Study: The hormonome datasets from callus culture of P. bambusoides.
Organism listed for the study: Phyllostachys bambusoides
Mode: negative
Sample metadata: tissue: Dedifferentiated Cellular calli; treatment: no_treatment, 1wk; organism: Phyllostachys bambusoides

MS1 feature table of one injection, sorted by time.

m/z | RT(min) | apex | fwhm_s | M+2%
268.999 | 14.08 | 1.1e4 | 6 | -
263.150 | 14.11 | 6.5e3 | 11 | -
263.068 | 14.11 | 1.0e3 | 4 | -
263.035 | 14.14 | 1.4e3 | 5 | -
263.087 | 14.15 | 1.9e3 | 5 | -
262.935 | 14.17 | 2.0e3 | 5 | -
269.082 | 14.22 | 1.1e3 | 3 | -
269.123 | 14.25 | 8.9e2 | 2 | -
269.176 | 14.27 | 2.3e5 | 6 | -
263.068 | 14.28 | 1.5e3 | 2 | -
262.993 | 14.28 | 1.2e3 | 2 | -
263.177 | 14.29 | 1.9e3 | 5 | -
263.041 | 14.31 | 1.3e3 | 6 | -
269.249 | 14.33 | 1.0e3 | 2 | -
263.104 | 14.34 | 1.1e4 | 7 | -
269.017 | 14.35 | 2.1e3 | 5 | -
269.082 | 14.41 | 1.8e3 | 11 | -
263.006 | 14.44 | 2.8e4 | 5 | -
268.999 | 14.45 | 3.1e3 | 6 | -
263.041 | 14.47 | 1.1e3 | 6 | -
269.006 | 14.48 | 1.2e3 | 2 | -
269.159 | 14.49 | 1.6e3 | 2 | -
263.035 | 14.49 | 1.7e3 | 3 | -
208.985 | 14.54 | 1.9e3 | 2 | -
209.155 | 14.54 | 7.9e2 | 2 | -
209.057 | 14.57 | 1.5e3 | 8 | -
209.101 | 14.57 | 1.1e3 | 6 | -
214.117 | 14.62 | 1.3e5 | 5 | -
209.094 | 14.64 | 6.4e3 | 149 | -
209.013 | 14.64 | 1.8e3 | 6 | -
209.077 | 14.66 | 2.8e3 | 4 | -
214.145 | 14.70 | 1.3e6 | 6 | -
209.067 | 14.75 | 1.1e4 | 149 | -
214.153 | 14.84 | 1.1e3 | 2 | -
214.150 | 14.87 | 1.5e3 | 3 | -
214.080 | 14.89 | 8.4e2 | 5 | -
209.101 | 14.90 | 4.3e4 | 6 | -
214.072 | 14.91 | 1.3e3 | 8 | -
214.117 | 14.92 | 2.6e3 | 3 | -
214.109 | 14.93 | 1.2e4 | 8 | -
209.013 | 14.96 | 1.9e3 | 21 | -
214.003 | 14.97 | 1.9e3 | 18 | -
209.021 | 14.97 | 7.6e2 | 2 | -
214.080 | 15.00 | 8.4e2 | 2 | -
209.056 | 15.03 | 1.3e3 | 7 | -
214.063 | 15.03 | 1.9e3 | 18 | -
214.039 | 15.04 | 1.4e3 | 5 | -
208.984 | 15.05 | 1.6e3 | 6 | -
209.155 | 15.06 | 9.1e2 | 5 | -
209.082 | 15.12 | 3.2e4 | 9 | -
209.101 | 15.15 | 1.0e3 | 5 | -
214.117 | 15.17 | 7.7e4 | 5 | -
214.149 | 15.19 | 7.0e5 | 6 | -
214.063 | 15.24 | 1.7e3 | 9 | -
214.073 | 15.25 | 8.4e2 | 2 | -
209.119 | 15.25 | 2.2e4 | 8 | -
214.072 | 15.32 | 1.1e3 | 2 | -
213.952 | 15.33 | 1.2e3 | 3 | -
214.003 | 15.37 | 1.9e3 | 10 | -
214.109 | 15.38 | 1.7e3 | 12 | -
214.081 | 15.39 | 1.2e3 | 4 | -
214.091 | 15.42 | 2.0e3 | 6 | -
213.952 | 15.42 | 8.4e2 | 3 | -
209.013 | 15.43 | 1.8e3 | 3 | -
214.150 | 15.44 | 2.0e4 | 6 | -
209.155 | 15.48 | 1.4e3 | 9 | -
209.057 | 15.50 | 1.7e3 | 9 | -
214.062 | 15.53 | 1.7e3 | 3 | -
209.013 | 15.54 | 1.4e3 | 7 | -
214.072 | 15.56 | 8.9e2 | 4 | -
208.985 | 15.62 | 1.6e3 | 15 | -
209.100 | 15.62 | 6.9e2 | 2 | -
214.154 | 15.66 | 2.0e3 | 6 | -
213.952 | 15.72 | 9.4e2 | 2 | -
214.036 | 15.74 | 9.4e2 | 4 | -
209.013 | 15.75 | 1.4e3 | 7 | -
214.072 | 15.76 | 1.0e3 | 7 | -
213.952 | 15.81 | 1.0e3 | 2 | -
214.003 | 15.83 | 2.0e3 | 9 | -
209.119 | 15.87 | 2.5e4 | 15 | -
214.153 | 15.88 | 1.5e3 | 4 | -
209.101 | 15.94 | 4.0e4 | 6 | -
214.153 | 15.98 | 1.2e3 | 7 | -
209.013 | 15.99 | 1.2e3 | 3 | -
209.021 | 15.99 | 1.0e3 | 2 | -
209.057 | 16.00 | 1.4e3 | 8 | -
214.109 | 16.00 | 1.7e3 | 8 | -
214.182 | 16.00 | 1.2e3 | 5 | -
209.005 | 16.01 | 6.7e3 | 149 | -
209.082 | 16.14 | 2.6e5 | 6 | -
209.101 | 16.14 | 8.9e4 | 6 | -
209.013 | 16.17 | 1.4e3 | 5 | -
214.109 | 16.21 | 1.3e3 | 9 | -
214.063 | 16.29 | 2.2e3 | 23 | -
214.153 | 16.36 | 2.2e3 | 13 | -
214.109 | 16.36 | 1.4e3 | 10 | -
209.155 | 16.38 | 1.3e3 | 11 | -
209.101 | 16.47 | 1.1e3 | 6 | -
214.145 | 16.48 | 1.2e5 | 7 | -
214.063 | 16.51 | 1.9e3 | 9 | -
